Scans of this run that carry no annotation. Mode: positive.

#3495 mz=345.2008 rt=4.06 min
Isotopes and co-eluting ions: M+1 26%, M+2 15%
x: [56.964, 86.100, 140.043, 153.027, 156.046, 168.092, 170.056, 173.072, 188.067, 214.100, 239.174, 267.164, 284.130, 285.181, 286.176, 287.147, 301.157, 304.176]
rel_int: [0.22, 0.23, 0.12, 0.33, 0.12, 0.24, 0.86, 0.75, 0.19, 1.00, 0.12, 0.19, 0.15, 0.49, 0.16, 0.21, 0.53, 0.91]

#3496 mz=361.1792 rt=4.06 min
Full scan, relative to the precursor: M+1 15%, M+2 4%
x: [56.964, 86.096, 98.979, 124.050, 140.040, 153.024, 170.055, 184.068, 188.067, 212.067, 213.055, 230.077, 283.138, 284.118, 301.157, 304.174, 319.176, 320.123]
rel_int: [0.05, 0.05, 0.38, 0.05, 0.06, 0.21, 0.92, 0.05, 0.12, 0.05, 0.05, 0.62, 0.11, 0.07, 1.00, 0.05, 0.14, 0.23]

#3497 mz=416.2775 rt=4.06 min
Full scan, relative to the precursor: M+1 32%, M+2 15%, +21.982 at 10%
x: [86.101, 98.976, 132.909, 152.060, 153.027, 154.079, 170.053, 230.080, 239.163, 267.167, 284.135, 285.178, 301.157, 303.187]
rel_int: [0.03, 0.03, 0.04, 0.03, 0.03, 0.03, 0.06, 0.05, 0.04, 0.07, 0.03, 1.00, 0.14, 0.11]

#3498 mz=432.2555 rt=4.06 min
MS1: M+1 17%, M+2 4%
x: [86.096, 132.108, 153.029, 170.056, 199.987, 243.054, 267.162, 271.109, 283.143, 284.128, 285.178, 301.157, 303.194, 319.166, 337.128, 346.112, 374.150, 391.092]
rel_int: [0.05, 0.04, 0.03, 0.08, 0.03, 0.04, 0.03, 0.03, 0.03, 0.03, 0.11, 1.00, 0.03, 0.13, 0.04, 0.03, 0.03, 0.03]

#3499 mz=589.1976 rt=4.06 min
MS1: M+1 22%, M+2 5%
x: [174.045, 306.091]
rel_int: [0.08, 1.00]

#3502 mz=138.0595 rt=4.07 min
x: [41.037, 43.019, 45.970, 58.068, 59.074, 59.985, 63.949, 68.029, 69.038, 76.063, 78.990, 79.973, 93.057, 95.049, 96.047, 118.091, 118.923, 128.097]
rel_int: [0.33, 0.29, 0.29, 0.67, 0.67, 0.29, 0.33, 0.33, 0.67, 0.33, 0.33, 0.33, 0.33, 0.33, 1.00, 0.67, 0.33, 0.33]

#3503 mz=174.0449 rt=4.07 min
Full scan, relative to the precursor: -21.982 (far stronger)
x: [42.909, 44.050, 71.048, 83.074, 86.099, 87.101, 98.071, 121.063, 122.891, 123.860, 125.088, 125.990, 127.849, 129.910, 130.918, 144.088, 149.002, 167.171]
rel_int: [0.33, 0.33, 0.33, 0.33, 0.67, 1.00, 0.33, 0.33, 0.29, 0.29, 0.29, 0.29, 0.29, 0.29, 0.29, 0.33, 0.33, 0.33]

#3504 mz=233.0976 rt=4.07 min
x: [43.057, 56.967, 58.068, 59.963, 60.084, 71.048, 72.056, 85.030, 86.034, 98.978, 127.069, 144.112, 145.106, 174.088]
rel_int: [0.04, 0.05, 0.04, 0.04, 0.05, 0.04, 0.04, 1.00, 0.79, 0.29, 0.04, 0.04, 0.04, 0.04]

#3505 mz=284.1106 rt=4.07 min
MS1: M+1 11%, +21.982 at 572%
x: [135.035, 152.062]
rel_int: [0.04, 1.00]

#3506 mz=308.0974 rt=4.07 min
x: [135.031, 152.062, 174.044, 175.046, 176.046]
rel_int: [0.08, 1.00, 0.12, 0.06, 0.04]

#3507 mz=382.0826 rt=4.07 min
x: [86.100, 98.979, 99.094, 132.108, 144.007, 147.032, 172.088, 174.049, 175.054, 176.054, 190.011, 208.026, 250.032, 260.193, 268.040, 324.134, 341.144, 367.102]
rel_int: [0.10, 0.10, 0.07, 0.07, 0.03, 0.03, 0.03, 0.03, 0.03, 0.03, 0.22, 0.07, 1.00, 0.07, 0.07, 0.07, 0.07, 0.07]

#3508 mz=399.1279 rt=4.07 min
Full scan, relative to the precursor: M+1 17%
x: [98.980, 102.056, 133.048, 142.023, 155.075, 183.154, 250.032, 254.075, 256.970, 268.033, 270.044, 286.040, 304.066, 313.141, 358.068, 362.173, 374.031, 399.128]
rel_int: [0.06, 0.06, 0.03, 0.03, 0.06, 0.06, 0.12, 0.06, 0.09, 0.12, 0.12, 0.71, 0.06, 0.09, 0.09, 0.06, 0.06, 1.00]

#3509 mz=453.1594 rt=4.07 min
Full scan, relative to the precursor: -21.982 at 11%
x: [140.045, 152.062, 154.846, 155.888, 165.884, 169.141, 190.013, 208.020, 268.029, 319.163, 321.110, 322.115, 329.053, 339.120, 371.098, 381.073, 399.114, 417.136]
rel_int: [0.05, 0.20, 0.05, 0.05, 0.05, 0.05, 0.10, 0.10, 0.10, 0.10, 1.00, 0.15, 0.10, 0.10, 0.10, 0.10, 0.15, 0.10]

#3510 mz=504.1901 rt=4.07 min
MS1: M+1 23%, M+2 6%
x: [81.097, 134.091, 138.843, 152.062, 173.877, 180.037, 180.913, 185.126, 191.008, 213.258, 321.115, 322.105, 337.120, 357.122, 373.094, 384.155, 413.133, 463.121]
rel_int: [0.33, 0.33, 0.33, 0.33, 0.33, 0.33, 0.33, 0.33, 0.33, 0.33, 0.67, 0.67, 0.67, 0.67, 0.67, 0.67, 1.00, 0.67]

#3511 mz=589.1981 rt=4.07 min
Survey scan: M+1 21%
x: [174.045, 306.091]
rel_int: [0.10, 1.00]

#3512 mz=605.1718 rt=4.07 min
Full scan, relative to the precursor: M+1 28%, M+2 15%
x: [174.045, 306.094, 322.070]
rel_int: [0.06, 0.55, 1.00]

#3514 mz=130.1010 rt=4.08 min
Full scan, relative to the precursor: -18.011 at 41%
x: [41.041, 43.033, 60.059, 70.067, 71.052, 103.061]
rel_int: [0.02, 0.02, 0.02, 1.00, 0.02, 0.02]

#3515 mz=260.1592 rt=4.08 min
x: [54.985, 60.084, 70.065, 84.048, 85.032, 86.099, 98.978, 116.990, 144.112, 159.002, 170.055, 260.159]
rel_int: [0.02, 0.03, 0.04, 0.02, 0.24, 0.03, 1.00, 0.02, 0.02, 0.02, 0.02, 0.02]

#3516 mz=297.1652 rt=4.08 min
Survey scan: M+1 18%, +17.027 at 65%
x: [45.032, 55.056, 56.969, 59.050, 69.033, 72.080, 85.029, 87.053, 98.978, 115.038, 120.084, 123.058, 154.942, 170.051, 174.046, 196.958, 214.969, 249.108]
rel_int: [0.15, 0.15, 0.15, 0.15, 0.30, 0.15, 0.59, 0.15, 1.00, 0.30, 0.30, 0.30, 0.30, 0.30, 0.30, 0.30, 0.45, 0.30]

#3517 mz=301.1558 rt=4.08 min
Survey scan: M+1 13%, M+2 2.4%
x: [56.965, 72.960, 86.099, 98.980, 108.016, 124.048, 140.040, 142.056, 152.041, 153.027, 170.053, 171.044, 188.065, 214.079, 284.130]
rel_int: [0.10, 0.04, 0.13, 0.03, 0.05, 0.13, 0.10, 0.03, 0.05, 0.24, 1.00, 0.03, 0.20, 0.03, 0.03]

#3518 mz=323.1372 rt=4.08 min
x: [56.967, 86.103, 98.982, 110.983, 124.053, 132.098, 134.143, 135.023, 140.040, 153.032, 170.053, 188.067, 190.024, 191.025, 210.052, 240.995, 259.018, 323.138]
rel_int: [0.09, 0.09, 0.27, 0.09, 0.04, 0.04, 0.04, 0.04, 0.04, 0.09, 0.29, 0.09, 0.13, 0.09, 0.13, 1.00, 0.09, 0.09]

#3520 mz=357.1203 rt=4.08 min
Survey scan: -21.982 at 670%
x: [74.074, 86.099, 136.062, 140.921, 152.062, 183.995, 210.023, 214.971, 226.018, 228.033, 238.019, 254.010, 256.020, 257.974, 316.220, 321.097, 337.128, 344.694]
rel_int: [0.67, 0.67, 0.33, 0.67, 0.67, 0.67, 0.67, 0.67, 0.67, 0.67, 1.00, 0.67, 1.00, 0.67, 0.67, 0.67, 0.67, 0.67]

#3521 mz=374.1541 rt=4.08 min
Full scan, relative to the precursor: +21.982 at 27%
x: [86.099, 105.012, 114.852, 132.087, 146.079, 152.060, 156.016, 166.083, 170.034, 171.003, 172.008, 184.018, 186.029, 188.028, 209.061, 243.054, 289.057, 301.152]
rel_int: [0.05, 0.03, 0.03, 0.03, 0.03, 0.03, 0.11, 0.03, 0.03, 0.03, 0.03, 0.03, 0.03, 0.03, 0.05, 1.00, 0.05, 0.05]

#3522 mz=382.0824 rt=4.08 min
x: [86.099, 98.975, 120.040, 128.953, 132.106, 140.956, 149.864, 152.055, 157.078, 170.036, 172.981, 180.952, 190.013, 208.024, 250.034, 250.997, 322.176, 341.152]
rel_int: [0.06, 0.06, 0.03, 0.03, 0.06, 0.03, 0.03, 0.03, 0.03, 0.03, 0.03, 0.03, 0.16, 0.06, 1.00, 0.06, 0.06, 0.06]

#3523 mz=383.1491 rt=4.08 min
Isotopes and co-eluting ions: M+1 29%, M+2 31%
x: [86.100, 99.074, 100.094, 120.081, 132.098, 135.157, 156.969, 190.016, 250.036, 251.039, 252.056, 262.704, 270.057, 284.123, 301.162, 319.164, 323.135, 341.157]
rel_int: [0.07, 0.07, 0.14, 0.07, 0.14, 0.07, 0.14, 0.14, 0.21, 0.35, 0.14, 0.14, 1.00, 0.14, 0.28, 0.14, 0.48, 0.14]

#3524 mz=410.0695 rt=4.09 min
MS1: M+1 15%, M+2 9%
x: [86.100, 127.102, 132.103, 149.032, 174.044, 186.035, 196.946, 204.040, 214.965, 230.071, 238.011, 252.053, 256.016, 328.050, 346.068, 352.089, 369.095]
rel_int: [0.03, 0.09, 0.07, 0.07, 0.34, 0.03, 0.03, 0.11, 0.08, 0.03, 0.12, 0.05, 0.03, 1.00, 0.05, 0.03, 0.07]

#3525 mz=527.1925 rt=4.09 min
x: [145.993, 166.999, 174.046, 179.119, 197.856, 212.006, 214.960, 225.996, 244.087, 253.725, 256.977, 306.094, 328.057, 330.105, 369.098, 369.916, 467.082, 486.032]
rel_int: [0.05, 0.05, 0.56, 0.10, 0.05, 0.05, 0.05, 0.05, 0.10, 0.05, 0.10, 1.00, 0.26, 0.10, 0.10, 0.10, 0.10, 0.26]

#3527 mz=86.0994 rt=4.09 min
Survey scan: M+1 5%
x: [40.010, 41.040, 42.031, 42.927, 43.055, 43.922, 44.050, 48.961, 51.067, 51.999, 53.996, 56.054, 57.060, 60.917, 69.073, 71.055, 76.044, 86.096]
rel_int: [0.04, 1.00, 0.04, 0.04, 0.36, 0.04, 0.55, 0.04, 0.04, 0.04, 0.04, 0.13, 0.09, 0.04, 0.04, 0.04, 0.04, 0.04]

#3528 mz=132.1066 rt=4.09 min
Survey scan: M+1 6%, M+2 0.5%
x: [41.040, 43.055, 44.050, 69.073, 86.099]
rel_int: [0.28, 0.60, 1.00, 0.02, 0.32]

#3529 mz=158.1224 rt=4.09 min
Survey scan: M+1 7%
x: [41.039, 43.056, 44.050, 56.053, 57.936, 58.066, 67.058, 69.074, 70.067, 72.045, 84.083, 86.100, 98.101, 98.978, 102.056, 112.114, 130.071, 158.123]
rel_int: [0.06, 0.07, 0.09, 0.04, 0.04, 0.21, 0.04, 0.04, 0.07, 0.04, 0.17, 0.22, 0.11, 0.08, 0.14, 0.08, 0.04, 1.00]

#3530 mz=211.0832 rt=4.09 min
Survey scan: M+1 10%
x: [56.966, 79.981, 81.002, 82.001, 82.983, 84.962, 97.993, 100.994, 108.013, 110.979, 122.031, 124.050, 128.989, 140.040, 142.061, 152.045, 158.119, 170.055]
rel_int: [1.00, 0.05, 0.08, 0.08, 0.05, 0.05, 0.05, 0.25, 0.18, 0.05, 0.13, 0.08, 0.05, 0.05, 0.05, 0.05, 0.08, 0.05]

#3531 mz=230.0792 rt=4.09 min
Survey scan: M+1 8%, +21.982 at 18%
x: [54.985, 56.965, 71.954, 72.963, 84.963, 86.099, 98.978, 108.016, 110.977, 122.033, 124.050, 140.040, 153.027, 170.053]
rel_int: [0.06, 0.13, 0.03, 0.02, 0.03, 0.03, 1.00, 0.08, 0.02, 0.03, 0.03, 0.06, 0.07, 0.03]

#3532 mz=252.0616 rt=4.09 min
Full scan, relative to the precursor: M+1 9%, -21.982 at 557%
x: [56.965, 81.998, 83.980, 84.963, 98.979, 100.993, 108.014, 122.033, 124.047, 128.988, 138.091, 140.043, 142.058, 152.041, 153.029, 162.060, 170.055, 188.067]
rel_int: [1.00, 0.09, 0.11, 0.09, 0.14, 0.30, 0.20, 0.11, 0.47, 0.13, 0.11, 0.33, 0.15, 0.09, 0.09, 0.09, 0.51, 0.09]

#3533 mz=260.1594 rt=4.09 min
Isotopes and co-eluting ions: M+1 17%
x: [43.020, 56.968, 60.083, 85.032, 86.100, 98.978, 144.107, 170.051, 252.178]
rel_int: [0.02, 0.03, 0.06, 0.50, 0.04, 1.00, 0.02, 0.04, 0.02]

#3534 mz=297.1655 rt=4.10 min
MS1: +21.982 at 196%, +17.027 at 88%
x: [45.036, 46.972, 49.962, 69.033, 72.064, 85.034, 86.105, 87.046, 89.066, 97.030, 98.979, 100.976, 155.075, 170.058, 192.058, 196.952, 214.965, 251.262]
rel_int: [0.11, 0.05, 0.05, 0.05, 0.05, 0.11, 0.11, 0.11, 0.05, 0.16, 1.00, 0.05, 0.11, 0.11, 0.11, 0.11, 0.21, 0.11]

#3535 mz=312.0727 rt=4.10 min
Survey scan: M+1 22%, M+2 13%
x: [56.966, 72.958, 81.003, 98.978, 108.016, 124.047, 125.101, 126.058, 138.048, 140.043, 142.063, 153.031, 170.055, 180.971, 188.065, 196.954, 198.983, 230.082]
rel_int: [0.14, 0.07, 0.07, 0.18, 0.07, 0.14, 0.04, 0.04, 0.07, 0.14, 0.07, 0.07, 1.00, 0.07, 0.18, 0.07, 0.31, 0.07]

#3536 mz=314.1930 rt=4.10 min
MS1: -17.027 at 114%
x: [45.033, 45.984, 70.067, 71.086, 72.083, 72.960, 87.047, 89.062, 98.978, 103.041, 121.103, 124.951, 131.074, 133.087, 147.066, 170.060, 182.085, 214.969]
rel_int: [0.35, 0.07, 0.07, 0.07, 0.07, 0.07, 0.18, 0.64, 0.07, 1.00, 0.04, 0.04, 0.14, 0.14, 0.07, 0.11, 0.07, 0.07]

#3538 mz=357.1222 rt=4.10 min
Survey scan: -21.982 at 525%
x: [50.079, 71.989, 74.073, 98.976, 132.106, 152.060, 206.022, 210.019, 214.960, 226.018, 254.012, 256.970, 257.976, 298.097, 321.097, 328.042, 339.115, 357.120]
rel_int: [0.12, 0.12, 1.00, 0.24, 0.24, 0.48, 0.24, 0.24, 0.70, 0.48, 0.24, 0.24, 0.24, 0.24, 0.24, 0.24, 0.24, 0.60]

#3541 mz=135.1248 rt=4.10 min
x: [40.033, 41.035, 42.046, 43.053, 44.051, 45.057, 46.074, 58.066, 72.093, 89.116]
rel_int: [0.03, 0.05, 0.05, 0.16, 0.75, 0.49, 1.00, 0.05, 0.03, 0.60]

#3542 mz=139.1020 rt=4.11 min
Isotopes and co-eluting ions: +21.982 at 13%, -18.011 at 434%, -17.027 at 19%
x: [54.037, 56.965, 81.046, 89.119, 122.076]
rel_int: [0.16, 0.33, 1.00, 0.03, 0.07]

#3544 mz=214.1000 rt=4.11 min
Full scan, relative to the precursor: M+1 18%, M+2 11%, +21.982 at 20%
x: [41.038, 43.053, 44.055, 56.965, 58.066, 59.962, 83.000, 86.098, 98.096, 98.979, 101.015, 111.008, 113.009, 153.081, 154.932, 158.123, 168.092, 196.097]
rel_int: [0.08, 0.16, 0.08, 0.16, 0.08, 0.08, 0.64, 0.41, 0.16, 0.16, 0.16, 0.16, 0.16, 0.16, 0.16, 1.00, 0.25, 0.16]

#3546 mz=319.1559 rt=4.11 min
x: [44.917, 46.010, 62.900, 80.009, 82.984, 86.098, 98.976, 103.060, 103.900, 116.988, 119.062, 120.086, 140.995, 142.056, 147.015, 170.053, 258.979, 261.139]
rel_int: [0.04, 0.04, 0.04, 0.04, 0.04, 0.13, 1.00, 0.04, 0.04, 0.04, 0.04, 0.04, 0.04, 0.04, 0.04, 0.13, 0.09, 0.17]

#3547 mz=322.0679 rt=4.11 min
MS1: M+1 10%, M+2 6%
x: [45.960, 52.983, 57.969, 67.985, 75.958, 86.103, 90.916, 115.088, 130.052, 136.052, 176.048, 186.031, 190.018, 193.991, 204.042, 240.003, 319.156, 322.070]
rel_int: [0.07, 0.07, 0.07, 0.07, 0.07, 0.07, 0.07, 0.07, 0.07, 0.07, 0.15, 0.15, 1.00, 0.15, 0.37, 0.15, 0.15, 0.22]

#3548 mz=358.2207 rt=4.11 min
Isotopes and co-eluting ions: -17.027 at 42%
x: [45.036, 86.099, 87.047, 89.063, 98.979, 103.042, 112.927, 121.089, 131.078, 133.089, 154.942, 175.100, 177.118, 214.961, 256.977, 270.039, 274.985, 286.043]
rel_int: [0.16, 0.04, 0.11, 0.29, 0.11, 0.42, 0.04, 0.04, 0.06, 0.15, 0.04, 0.08, 0.06, 0.10, 1.00, 0.06, 0.06, 0.06]

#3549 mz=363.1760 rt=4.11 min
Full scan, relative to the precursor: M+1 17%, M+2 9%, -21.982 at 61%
x: [63.027, 72.081, 79.087, 83.046, 86.096, 87.064, 89.061, 92.128, 98.968, 103.054, 104.938, 214.961, 217.961, 243.057, 256.977, 271.973, 305.170, 363.174]
rel_int: [0.03, 0.03, 0.03, 0.03, 0.03, 0.03, 0.06, 0.03, 0.03, 0.03, 0.03, 0.06, 0.06, 0.09, 0.09, 0.06, 0.35, 1.00]

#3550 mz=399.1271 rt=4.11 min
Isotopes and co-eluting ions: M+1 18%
x: [59.064, 70.067, 136.097, 154.937, 156.932, 184.954, 187.112, 211.149, 250.103, 256.968, 266.962, 268.027, 286.038, 304.044, 305.168, 358.066, 363.179, 399.126]
rel_int: [0.14, 0.14, 0.07, 0.07, 0.07, 0.14, 0.20, 0.14, 0.14, 0.43, 0.14, 0.20, 0.76, 0.14, 0.20, 0.36, 0.27, 1.00]

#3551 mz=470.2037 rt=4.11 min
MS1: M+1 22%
x: [111.145, 132.109, 169.893, 171.200, 182.085, 182.793, 184.933, 208.034, 214.963, 222.094, 286.048, 328.060, 357.104, 368.982, 399.140, 427.824, 429.128, 470.198]
rel_int: [0.03, 0.03, 0.03, 0.03, 0.03, 0.03, 0.03, 0.03, 0.03, 0.03, 0.07, 0.30, 0.07, 0.07, 0.10, 0.07, 0.10, 1.00]

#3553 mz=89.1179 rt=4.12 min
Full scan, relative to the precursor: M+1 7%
x: [43.031, 44.050, 44.999, 45.993, 47.940, 49.929, 54.011, 55.046, 56.015, 57.059, 59.897, 60.950, 61.979, 69.094, 70.932, 71.033, 72.086, 72.958]
rel_int: [1.00, 0.22, 0.22, 0.09, 0.09, 0.09, 0.22, 0.09, 0.09, 0.09, 0.11, 0.09, 0.11, 0.09, 0.09, 0.09, 0.22, 0.09]

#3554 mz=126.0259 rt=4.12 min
x: [41.006, 42.035, 43.029, 44.002, 44.935, 45.923, 49.903, 52.059, 52.978, 55.058, 56.076, 56.965, 81.045, 83.035, 84.097, 84.998, 103.012, 113.000]
rel_int: [1.00, 0.50, 1.00, 0.50, 0.43, 0.43, 0.43, 0.43, 0.43, 0.43, 0.43, 0.50, 1.00, 0.50, 0.50, 1.00, 0.50, 1.00]

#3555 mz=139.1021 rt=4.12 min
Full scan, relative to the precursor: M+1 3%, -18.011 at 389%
x: [54.036, 56.965, 66.035, 69.047, 81.046, 122.079]
rel_int: [0.32, 0.44, 0.05, 0.03, 1.00, 0.03]

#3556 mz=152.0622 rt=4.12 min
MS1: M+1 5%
x: [42.027, 43.030, 55.032, 56.965, 65.001, 68.010, 74.994, 79.042, 80.030, 81.048, 82.043, 106.064, 107.044, 109.055, 110.038, 134.048, 135.033, 152.062]
rel_int: [0.02, 0.06, 0.04, 0.02, 0.02, 0.02, 0.02, 0.02, 0.04, 0.02, 0.06, 0.04, 0.06, 0.04, 0.48, 0.06, 1.00, 0.11]

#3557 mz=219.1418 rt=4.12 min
x: [42.038, 55.057, 56.050, 56.967, 60.048, 72.083, 74.058, 86.101, 98.982, 100.980, 102.058, 104.052, 110.039, 120.044, 131.066, 135.033, 146.067, 152.066]
rel_int: [0.05, 0.10, 0.05, 0.05, 0.05, 1.00, 0.05, 0.10, 0.34, 0.03, 0.05, 0.03, 0.05, 0.05, 0.08, 0.05, 0.08, 0.05]

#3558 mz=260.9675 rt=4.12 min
x: [41.980, 60.082, 67.986, 84.084, 85.026, 86.034, 98.976, 99.983, 102.970, 116.991, 121.926, 123.033, 126.101, 131.063, 141.040, 146.061, 154.041, 158.923]
rel_int: [0.09, 0.09, 0.09, 0.28, 0.28, 0.38, 1.00, 0.28, 0.28, 0.09, 0.09, 0.09, 0.19, 0.09, 0.19, 0.09, 0.09, 0.19]

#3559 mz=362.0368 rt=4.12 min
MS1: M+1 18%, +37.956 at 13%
x: [41.060, 76.990, 86.100, 93.899, 97.990, 98.978, 102.973, 114.134, 118.955, 172.946, 214.963, 216.991, 223.960, 260.967, 269.965, 270.978, 321.148, 362.042]
rel_int: [0.16, 0.16, 0.32, 0.16, 0.16, 0.32, 0.16, 0.16, 0.16, 0.32, 0.80, 0.32, 0.32, 0.64, 0.32, 1.00, 0.32, 0.32]

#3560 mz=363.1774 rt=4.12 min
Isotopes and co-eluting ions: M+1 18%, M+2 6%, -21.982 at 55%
x: [132.983, 138.857, 153.825, 162.128, 167.939, 171.064, 174.077, 185.945, 190.073, 214.952, 232.094, 236.223, 243.054, 261.048, 269.967, 270.966, 305.165, 322.146]
rel_int: [0.12, 0.12, 0.12, 0.12, 0.24, 0.12, 0.12, 0.12, 0.12, 0.24, 0.24, 0.24, 0.48, 0.24, 0.24, 0.24, 1.00, 0.24]

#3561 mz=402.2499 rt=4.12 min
x: [45.036, 86.096, 87.046, 89.062, 103.041, 119.073, 133.092, 147.069, 156.934, 177.118, 219.122, 270.060, 301.157, 344.032, 359.037, 361.117, 363.179, 384.155]
rel_int: [0.21, 0.16, 0.10, 0.29, 1.00, 0.16, 0.26, 0.10, 0.05, 0.10, 0.10, 0.10, 0.21, 0.10, 0.10, 0.10, 0.16, 0.10]

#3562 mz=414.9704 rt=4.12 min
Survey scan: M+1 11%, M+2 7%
x: [81.915, 86.100, 103.047, 133.089, 152.062, 157.103, 166.999, 171.852, 182.968, 243.059, 256.975, 270.064, 282.964, 312.071, 314.072, 332.081, 357.122, 374.153]
rel_int: [0.05, 0.11, 0.11, 0.11, 0.11, 0.11, 0.05, 0.05, 0.05, 0.11, 1.00, 0.11, 0.11, 0.11, 0.22, 0.11, 0.11, 0.11]

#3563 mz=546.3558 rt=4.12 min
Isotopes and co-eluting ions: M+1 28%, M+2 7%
x: [84.084, 86.098, 129.108, 197.175, 242.194, 243.177, 260.209, 287.149, 373.295, 415.247, 433.263, 528.352, 546.351]
rel_int: [0.09, 0.30, 0.87, 0.02, 0.29, 0.04, 0.47, 0.05, 0.15, 0.02, 0.05, 0.05, 1.00]

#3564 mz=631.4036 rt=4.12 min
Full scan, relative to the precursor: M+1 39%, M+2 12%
x: [84.086, 86.099, 129.108, 129.962, 130.988, 152.819, 153.814, 155.093, 231.153, 242.199, 260.209, 287.154, 373.300, 415.253, 433.266, 528.339, 546.351, 631.412]
rel_int: [0.08, 0.10, 0.47, 0.03, 0.03, 0.03, 0.03, 0.03, 0.05, 0.18, 0.24, 0.05, 0.13, 0.05, 0.08, 0.08, 1.00, 0.73]

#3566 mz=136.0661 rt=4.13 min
x: [40.021, 42.045, 44.052, 45.060, 46.073, 47.077, 55.033, 65.022, 67.028, 68.036, 82.043, 89.120, 91.057, 92.028, 94.044, 109.015, 119.039, 136.067]
rel_int: [0.03, 0.03, 0.03, 0.03, 0.07, 0.03, 0.03, 0.03, 0.07, 0.03, 0.07, 0.03, 0.07, 0.22, 0.13, 0.10, 1.00, 0.43]

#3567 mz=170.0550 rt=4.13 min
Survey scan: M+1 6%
x: [56.967, 57.074, 65.053, 66.094, 67.052, 70.069, 71.054, 71.952, 72.085, 77.042, 78.983, 81.007, 92.024, 93.063, 115.059, 119.036, 124.089, 161.070]
rel_int: [1.00, 0.12, 0.12, 0.12, 0.12, 0.12, 0.12, 0.12, 0.12, 0.12, 0.12, 0.12, 0.24, 0.24, 0.24, 0.24, 0.49, 0.24]

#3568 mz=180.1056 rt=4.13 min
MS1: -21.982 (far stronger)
x: [45.033, 56.967, 58.065, 66.018, 75.931, 83.062, 85.039, 91.053, 94.064, 97.028, 98.100, 105.850, 110.042, 117.044, 120.083, 121.094, 122.068, 124.089]
rel_int: [0.22, 1.00, 0.11, 0.11, 0.11, 0.11, 0.11, 0.11, 0.11, 0.11, 0.11, 0.11, 0.11, 0.11, 0.11, 0.11, 0.11, 0.11]

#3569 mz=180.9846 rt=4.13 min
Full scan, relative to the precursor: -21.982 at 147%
x: [54.986, 71.954, 98.978]
rel_int: [0.07, 0.04, 1.00]

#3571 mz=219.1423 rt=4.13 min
x: [40.938, 42.036, 43.040, 44.051, 55.057, 56.049, 60.043, 69.070, 72.081, 74.062, 76.927, 84.999, 86.101, 98.976, 120.069, 131.065, 132.106, 146.084]
rel_int: [0.03, 0.03, 0.03, 0.06, 0.24, 0.03, 0.45, 0.03, 1.00, 0.09, 0.03, 0.03, 0.39, 0.95, 0.06, 0.12, 0.06, 0.09]

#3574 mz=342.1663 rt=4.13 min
x: [56.964, 59.063, 86.100, 98.979, 124.045, 140.041, 142.056, 152.062, 153.027, 170.056, 188.067, 240.990, 255.151, 256.970, 283.143, 284.125, 301.157, 319.161]
rel_int: [0.10, 0.37, 0.10, 0.18, 0.08, 0.08, 0.08, 0.22, 0.19, 1.00, 0.10, 0.26, 0.08, 0.25, 0.13, 0.19, 0.67, 0.13]

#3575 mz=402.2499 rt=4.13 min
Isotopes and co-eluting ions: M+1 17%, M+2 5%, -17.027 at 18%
x: [45.035, 87.044, 89.061, 103.041, 119.071, 122.073, 131.081, 132.103, 133.093, 147.073, 153.029, 170.053, 175.104, 177.114, 191.103, 207.131, 270.055, 301.159]
rel_int: [0.16, 0.12, 0.56, 1.00, 0.08, 0.08, 0.08, 0.08, 0.21, 0.08, 0.12, 0.23, 0.08, 0.16, 0.08, 0.08, 0.12, 0.27]

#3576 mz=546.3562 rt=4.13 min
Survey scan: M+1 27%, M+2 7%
x: [84.082, 86.099, 129.108, 242.194, 243.179, 260.209, 287.156, 373.292, 415.252, 433.262, 528.336, 546.354]
rel_int: [0.12, 0.32, 0.81, 0.25, 0.05, 0.38, 0.05, 0.12, 0.02, 0.03, 0.03, 1.00]

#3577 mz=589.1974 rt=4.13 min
x: [86.101, 129.108, 149.888, 162.043, 174.045, 180.174, 242.196, 243.186, 259.153, 260.204, 287.156, 306.094, 373.297, 415.241, 433.254, 528.329, 546.350, 573.114]
rel_int: [0.05, 0.27, 0.03, 0.03, 0.10, 0.03, 0.13, 0.05, 0.05, 0.21, 0.05, 0.65, 0.20, 0.05, 0.05, 0.05, 1.00, 0.05]

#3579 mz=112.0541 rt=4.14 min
x: [42.037, 43.029, 44.030, 46.049, 47.008, 49.065, 52.022, 52.977, 55.059, 57.064, 62.985, 68.017, 69.046, 70.043, 83.063, 94.044, 95.027, 112.052]
rel_int: [0.25, 0.25, 0.21, 0.21, 0.21, 0.21, 0.25, 0.25, 0.21, 0.25, 0.25, 0.50, 0.25, 0.50, 0.50, 0.25, 1.00, 0.25]

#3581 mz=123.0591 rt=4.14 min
x: [40.015, 41.029, 41.913, 42.034, 53.043, 56.021, 58.066, 59.077, 65.891, 73.013, 78.036, 80.051, 81.048, 82.057, 91.056, 94.067, 96.058, 123.059]
rel_int: [0.03, 0.08, 0.03, 1.00, 0.05, 0.03, 0.18, 0.03, 0.03, 0.03, 0.21, 0.74, 0.03, 0.05, 0.03, 0.03, 0.03, 0.10]

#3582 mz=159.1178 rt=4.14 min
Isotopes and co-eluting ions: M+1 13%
x: [42.035, 44.048, 55.057, 59.049, 71.071, 71.954, 72.082, 77.041, 98.980, 105.069, 113.109, 115.054, 116.051, 117.057, 118.068, 130.067, 132.083, 142.069]
rel_int: [0.25, 0.02, 0.23, 0.05, 0.03, 0.05, 1.00, 0.03, 0.29, 0.04, 0.12, 0.18, 0.11, 0.42, 0.04, 0.28, 0.33, 0.10]

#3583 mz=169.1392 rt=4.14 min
x: [55.053, 56.020, 57.071, 67.007, 68.053, 72.089, 78.037, 81.068, 83.979, 91.045, 96.048, 98.058, 98.980, 117.059, 121.089, 130.067, 142.068, 151.090]
rel_int: [0.23, 0.11, 0.23, 0.11, 0.23, 0.11, 0.11, 0.11, 0.11, 0.23, 1.00, 0.23, 0.23, 0.34, 0.34, 0.23, 0.23, 0.23]

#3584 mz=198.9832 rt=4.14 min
x: [42.061, 43.019, 56.964, 57.936, 58.065, 69.070, 82.066, 82.998, 83.930, 84.082, 85.942, 98.979, 99.978, 112.928, 126.975, 130.950, 138.094, 144.960]
rel_int: [0.06, 0.06, 0.19, 0.19, 0.13, 0.06, 0.06, 0.13, 0.06, 0.19, 0.13, 1.00, 0.13, 0.13, 0.32, 0.19, 0.13, 0.19]

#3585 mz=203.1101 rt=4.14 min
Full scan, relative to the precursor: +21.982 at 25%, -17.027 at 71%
x: [43.019, 44.050, 52.932, 70.062, 75.035, 78.045, 83.005, 84.999, 86.060, 92.058, 102.971, 111.007, 119.076, 120.080, 130.067, 132.051, 156.043, 157.048]
rel_int: [0.20, 1.00, 0.20, 0.20, 0.20, 0.20, 0.40, 0.20, 0.60, 0.40, 0.60, 0.60, 0.80, 0.80, 0.60, 0.40, 0.40, 1.00]

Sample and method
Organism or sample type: Homo sapiens
Mass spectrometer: ABI Sciex 6600 TripleTOF
Genotype: wild type
Material: breast cancer cells
Strain: MCF-7
Run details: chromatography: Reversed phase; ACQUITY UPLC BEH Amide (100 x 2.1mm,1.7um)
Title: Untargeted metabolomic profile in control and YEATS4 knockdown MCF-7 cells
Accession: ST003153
